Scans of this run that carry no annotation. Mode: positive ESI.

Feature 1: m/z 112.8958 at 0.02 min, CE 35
TALL (50-100%) | 112.8961
MEDIUM (10-50%) | 65.0858, 72.9820

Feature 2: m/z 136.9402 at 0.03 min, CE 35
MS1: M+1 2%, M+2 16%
TALL (50-100%) | 53.2082, 53.6670, 54.2080, 57.4013, 58.7233, 59.5856, 60.8629, 65.3040, 73.4274, 82.2210

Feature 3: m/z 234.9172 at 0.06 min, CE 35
TALL (50-100%) | 101.0600, 136.9406
MEDIUM (10-50%) | 73.0262, 115.9180

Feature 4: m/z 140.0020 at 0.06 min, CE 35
TALL (50-100%) | 69.0338, 81.9206, 97.7674, 98.8204, 125.4042, 132.4418

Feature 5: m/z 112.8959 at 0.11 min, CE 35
TALL (50-100%) | 112.8961
MEDIUM (10-50%) | 50.0113, 64.9126

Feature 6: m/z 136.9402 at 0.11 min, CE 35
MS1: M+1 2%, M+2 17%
TALL (50-100%) | 54.9736, 55.0183, 57.9277, 77.0357, 81.0701

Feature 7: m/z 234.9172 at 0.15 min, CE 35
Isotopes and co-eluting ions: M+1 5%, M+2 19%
TALL (50-100%) | 101.0601, 136.9406
MEDIUM (10-50%) | 59.0494, 60.9850, 78.9112, 103.0116, 118.9341

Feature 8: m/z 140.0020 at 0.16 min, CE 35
TALL (50-100%) | 54.1045, 56.8838, 57.4714, 69.0337, 78.5574, 105.8795, 134.9603

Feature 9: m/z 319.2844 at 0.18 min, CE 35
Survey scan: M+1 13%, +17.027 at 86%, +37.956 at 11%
TALL (50-100%) | 112.8962
MEDIUM (10-50%) | 59.0494, 143.9815, 234.9949, 236.9630
SHORT (0-10%) | 77.9018, 178.9801, 229.8828

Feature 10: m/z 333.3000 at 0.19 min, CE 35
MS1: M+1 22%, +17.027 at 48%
TALL (50-100%) | 57.0703, 59.0493, 94.0684, 101.1034, 106.9360, 119.0079, 136.9405
MEDIUM (10-50%) | 70.0647, 71.0701, 255.0149

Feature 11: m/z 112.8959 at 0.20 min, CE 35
TALL (50-100%) | 112.8960
MEDIUM (10-50%) | 58.4771, 81.3973, 87.1062

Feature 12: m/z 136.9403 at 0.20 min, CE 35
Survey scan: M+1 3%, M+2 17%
TALL (50-100%) | 51.0345, 52.1318, 58.2815, 59.4337, 68.6954, 69.4606, 90.4163, 90.4805, 92.8970, 97.7147, 99.6149, 107.5749

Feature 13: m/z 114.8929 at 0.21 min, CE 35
TALL (50-100%) | 55.0544, 69.0701, 79.0546, 96.0812, 114.8932
MEDIUM (10-50%) | 101.9541

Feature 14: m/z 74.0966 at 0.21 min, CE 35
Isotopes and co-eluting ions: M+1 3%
TALL (50-100%) | 74.0969
SHORT (0-10%) | 53.7263

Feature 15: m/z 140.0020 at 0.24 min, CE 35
TALL (50-100%) | 64.8822, 69.0338, 75.0238, 127.9832

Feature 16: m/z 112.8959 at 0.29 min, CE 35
TALL (50-100%) | 112.8960
MEDIUM (10-50%) | 65.0338, 65.9565, 71.0444, 77.0828, 77.9395

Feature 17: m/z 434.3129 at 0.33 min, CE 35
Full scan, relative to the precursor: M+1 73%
TALL (50-100%) | 112.8962
MEDIUM (10-50%) | 59.0606, 113.8803, 275.2130, 292.7908, 325.3866, 337.2804, 352.9023, 371.7824

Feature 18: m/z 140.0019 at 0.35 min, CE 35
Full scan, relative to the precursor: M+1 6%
TALL (50-100%) | 52.7756, 53.3362, 54.8204, 55.4216, 57.2643, 60.5300, 69.0336, 69.5943, 77.5195, 78.5895, 89.3680

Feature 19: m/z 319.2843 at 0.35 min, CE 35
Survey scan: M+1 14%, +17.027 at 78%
TALL (50-100%) | 112.8964
MEDIUM (10-50%) | 59.0495, 64.9698, 124.8613, 125.0530, 148.0580, 161.8646, 172.0126

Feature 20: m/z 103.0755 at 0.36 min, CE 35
TALL (50-100%) | 60.0447
MEDIUM (10-50%) | 59.3376, 62.8618, 75.1135, 76.2961, 78.3233, 84.0793, 84.4784, 97.1387

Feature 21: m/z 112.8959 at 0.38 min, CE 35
TALL (50-100%) | 112.8960
MEDIUM (10-50%) | 60.0471, 60.6821, 83.7901, 84.8362, 89.3810, 90.5591, 95.5226, 97.7270, 104.6858

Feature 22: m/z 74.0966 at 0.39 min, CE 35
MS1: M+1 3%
TALL (50-100%) | 74.0969
SHORT (0-10%) | 61.9021

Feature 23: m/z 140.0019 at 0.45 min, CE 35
TALL (50-100%) | 54.0288, 61.9214, 69.0338, 79.1126, 87.0425, 128.8269

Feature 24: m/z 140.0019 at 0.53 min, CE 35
TALL (50-100%) | 52.9963, 54.0535, 69.0339, 106.1211

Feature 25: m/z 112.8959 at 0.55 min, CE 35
TALL (50-100%) | 112.8960
MEDIUM (10-50%) | 80.9058, 100.0005, 100.0504, 103.9827

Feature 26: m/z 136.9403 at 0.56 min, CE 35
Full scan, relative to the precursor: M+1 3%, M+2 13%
TALL (50-100%) | 50.8961, 52.9674, 53.0644, 85.0144

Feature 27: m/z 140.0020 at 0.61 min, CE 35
TALL (50-100%) | 51.0365, 67.8856, 69.0338, 85.0640, 113.9338

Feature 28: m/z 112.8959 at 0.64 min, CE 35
TALL (50-100%) | 112.8960
MEDIUM (10-50%) | 65.9845, 98.0425, 103.9058

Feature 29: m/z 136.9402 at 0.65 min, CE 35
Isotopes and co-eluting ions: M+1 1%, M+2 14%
TALL (50-100%) | 51.1728, 52.9664, 53.5654, 81.4743

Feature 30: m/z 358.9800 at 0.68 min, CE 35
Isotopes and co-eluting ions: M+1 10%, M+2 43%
TALL (50-100%) | 116.0534
MEDIUM (10-50%) | 88.0221, 112.8958, 229.9735, 272.1287, 338.9008, 358.9814
SHORT (0-10%) | 55.9116, 56.9434, 58.0027, 65.0438, 138.8436, 193.1103, 352.0679

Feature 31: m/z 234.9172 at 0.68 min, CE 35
TALL (50-100%) | 101.0601, 136.9406
MEDIUM (10-50%) | 59.0494, 103.0030, 183.0203, 233.0329

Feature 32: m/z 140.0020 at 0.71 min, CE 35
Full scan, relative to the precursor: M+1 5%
TALL (50-100%) | 50.8915, 52.4599, 69.1212, 73.3594, 91.3144, 112.3774

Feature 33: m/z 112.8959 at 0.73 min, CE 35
TALL (50-100%) | 112.8960
MEDIUM (10-50%) | 65.0542, 75.9876, 109.0502

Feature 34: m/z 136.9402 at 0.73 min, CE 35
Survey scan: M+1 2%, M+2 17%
TALL (50-100%) | 50.6063, 50.7562, 53.4291, 58.5653, 64.1626, 67.0543, 68.6795, 78.7879, 79.7470, 81.0701, 119.0242

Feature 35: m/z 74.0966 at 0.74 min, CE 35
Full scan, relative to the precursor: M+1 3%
TALL (50-100%) | 74.0969
SHORT (0-10%) | 56.6359

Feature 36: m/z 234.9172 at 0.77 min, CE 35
TALL (50-100%) | 101.0600, 136.9406
MEDIUM (10-50%) | 57.0338, 60.0400, 104.8949, 134.1208

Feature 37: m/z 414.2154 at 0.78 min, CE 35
TALL (50-100%) | 112.8961, 114.8935, 414.2166
MEDIUM (10-50%) | 50.9000, 56.9453, 59.9065, 110.0672, 240.8589, 242.9574, 358.6526

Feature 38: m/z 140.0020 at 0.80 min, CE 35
TALL (50-100%) | 52.1180, 52.1340, 53.1816, 57.9757, 62.5579, 64.0316, 82.5525, 98.8906, 120.7195, 129.4053, 135.3793

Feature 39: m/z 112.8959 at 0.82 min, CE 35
TALL (50-100%) | 112.8961
MEDIUM (10-50%) | 77.9348, 96.8769, 100.9782

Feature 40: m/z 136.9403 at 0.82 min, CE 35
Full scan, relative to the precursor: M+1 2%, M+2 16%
TALL (50-100%) | 68.0271, 110.1184

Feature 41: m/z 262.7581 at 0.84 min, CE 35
TALL (50-100%) | 112.8963
MEDIUM (10-50%) | 59.0494, 114.8935
SHORT (0-10%) | 185.9083

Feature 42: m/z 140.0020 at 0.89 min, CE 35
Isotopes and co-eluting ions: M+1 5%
TALL (50-100%) | 54.8746, 57.5142, 57.5831, 69.0338, 69.5418, 72.2581, 87.9504, 99.6044, 110.5447, 125.2707

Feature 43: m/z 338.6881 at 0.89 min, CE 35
TALL (50-100%) | 175.0735, 206.1149, 224.2664, 330.8546, 330.9891

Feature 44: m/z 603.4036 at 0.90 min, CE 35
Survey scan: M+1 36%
TALL (50-100%) | 59.0608
MEDIUM (10-50%) | 545.3525

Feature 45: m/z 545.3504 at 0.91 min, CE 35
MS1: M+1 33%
TALL (50-100%) | 59.0609

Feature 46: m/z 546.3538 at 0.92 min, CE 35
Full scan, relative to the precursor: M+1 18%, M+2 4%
TALL (50-100%) | 59.0608
SHORT (0-10%) | 60.0641

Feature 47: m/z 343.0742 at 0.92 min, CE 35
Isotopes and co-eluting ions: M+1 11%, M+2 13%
TALL (50-100%) | 343.0751
MEDIUM (10-50%) | 50.9616, 52.0762, 80.0106, 105.0337, 111.8909, 282.1837

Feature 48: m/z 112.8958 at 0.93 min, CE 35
TALL (50-100%) | 65.5964, 68.4348, 78.4010, 84.9917, 96.8991

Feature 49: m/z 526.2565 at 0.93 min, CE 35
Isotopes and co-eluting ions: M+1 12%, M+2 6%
TALL (50-100%) | 526.2589
MEDIUM (10-50%) | 446.2986
SHORT (0-10%) | 113.8855, 120.8948, 237.2084, 293.6952, 308.3723, 401.2681, 401.6902, 445.2942

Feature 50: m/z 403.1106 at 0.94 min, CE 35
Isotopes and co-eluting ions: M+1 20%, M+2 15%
TALL (50-100%) | 403.1123
SHORT (0-10%) | 68.9248, 86.9316, 99.0445, 330.1964, 340.7949, 362.7983, 371.1956, 398.6857

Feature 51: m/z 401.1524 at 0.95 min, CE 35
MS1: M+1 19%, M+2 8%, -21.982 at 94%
TALL (50-100%) | 200.1104, 350.9678, 401.1533
MEDIUM (10-50%) | 63.0690, 66.9091, 136.0060

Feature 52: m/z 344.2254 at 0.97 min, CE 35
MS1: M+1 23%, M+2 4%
TALL (50-100%) | 84.0814, 150.9295, 173.8071, 183.9286, 194.8405, 309.1546, 309.7132

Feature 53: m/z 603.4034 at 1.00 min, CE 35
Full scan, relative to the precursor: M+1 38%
TALL (50-100%) | 59.0608
MEDIUM (10-50%) | 545.3519

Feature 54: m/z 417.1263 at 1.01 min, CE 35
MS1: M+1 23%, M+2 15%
TALL (50-100%) | 417.1284
MEDIUM (10-50%) | 89.0600, 151.0970, 319.2854
SHORT (0-10%) | 55.0093, 74.0938, 84.8755, 85.1015, 97.0835, 112.8959, 122.9958, 137.8256, 157.0044, 158.9744, 168.8999, 328.8352, 380.8168

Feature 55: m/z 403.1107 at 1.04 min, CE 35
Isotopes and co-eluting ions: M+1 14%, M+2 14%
TALL (50-100%) | 403.1124
MEDIUM (10-50%) | 68.9272, 68.9949, 92.8905, 99.0445, 119.1101, 129.0185, 146.8502, 155.0935, 220.0587, 241.8217, 248.7657, 252.2328, 302.0555, 308.7147

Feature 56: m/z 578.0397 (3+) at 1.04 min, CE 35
TALL (50-100%) | 578.0422
MEDIUM (10-50%) | 81.0703, 84.0811, 99.0444, 102.0919, 123.1176, 202.1084, 216.1237, 334.7284
SHORT (0-10%) | 145.0499, 159.0656, 173.5464, 184.1701, 284.1860, 285.1849, 324.2185, 325.7233, 391.7462, 439.6347, 476.3203, 485.2869, 507.0026

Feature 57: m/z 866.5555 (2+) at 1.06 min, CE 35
TALL (50-100%) | 453.1694, 866.5591
MEDIUM (10-50%) | 81.0702, 84.0812, 102.0920, 112.8963, 123.1173, 173.5334, 184.1703, 202.1081, 216.1243, 284.1878, 285.1814, 1605.1183
SHORT (0-10%) | 117.2011, 122.6992, 159.0656, 362.0129, 845.0001, 1040.1652, 1104.8596, 1353.0026

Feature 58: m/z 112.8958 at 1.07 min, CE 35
TALL (50-100%) | 112.8961
MEDIUM (10-50%) | 78.9014, 79.0277

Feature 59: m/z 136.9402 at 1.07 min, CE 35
TALL (50-100%) | 55.9959, 58.9912, 68.9445, 86.0268, 91.9202

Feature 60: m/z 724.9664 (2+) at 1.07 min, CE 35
TALL (50-100%) | 724.9689
MEDIUM (10-50%) | 84.0811, 102.0919, 184.1706, 202.1082, 216.1236
SHORT (0-10%) | 50.7743, 50.8922, 51.6312, 57.9111, 62.2814, 84.9004, 114.6737, 116.0040, 123.1172, 230.5926, 267.8112, 285.1807, 459.0721, 617.9123, 671.3221, 903.5541

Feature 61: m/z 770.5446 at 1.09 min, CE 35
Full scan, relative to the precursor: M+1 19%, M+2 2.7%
TALL (50-100%) | 376.2614, 377.2646
MEDIUM (10-50%) | 378.2675
SHORT (0-10%) | 302.1877, 303.1911, 393.2878, 394.2913

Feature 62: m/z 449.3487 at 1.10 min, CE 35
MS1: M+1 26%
TALL (50-100%) | 74.0969
SHORT (0-10%) | 376.2610, 449.3500

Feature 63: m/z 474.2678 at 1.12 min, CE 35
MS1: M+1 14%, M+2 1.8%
TALL (50-100%) | 59.0609
SHORT (0-10%) | 60.0641

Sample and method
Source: Vibrio cholerae
MS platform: Thermo Fusion Orbitrap
Study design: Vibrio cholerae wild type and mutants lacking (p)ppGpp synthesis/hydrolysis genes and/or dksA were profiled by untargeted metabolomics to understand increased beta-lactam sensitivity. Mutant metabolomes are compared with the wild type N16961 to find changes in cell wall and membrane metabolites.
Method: hilic pos
Strain: N16961 background
Material: bacterial cells
Sample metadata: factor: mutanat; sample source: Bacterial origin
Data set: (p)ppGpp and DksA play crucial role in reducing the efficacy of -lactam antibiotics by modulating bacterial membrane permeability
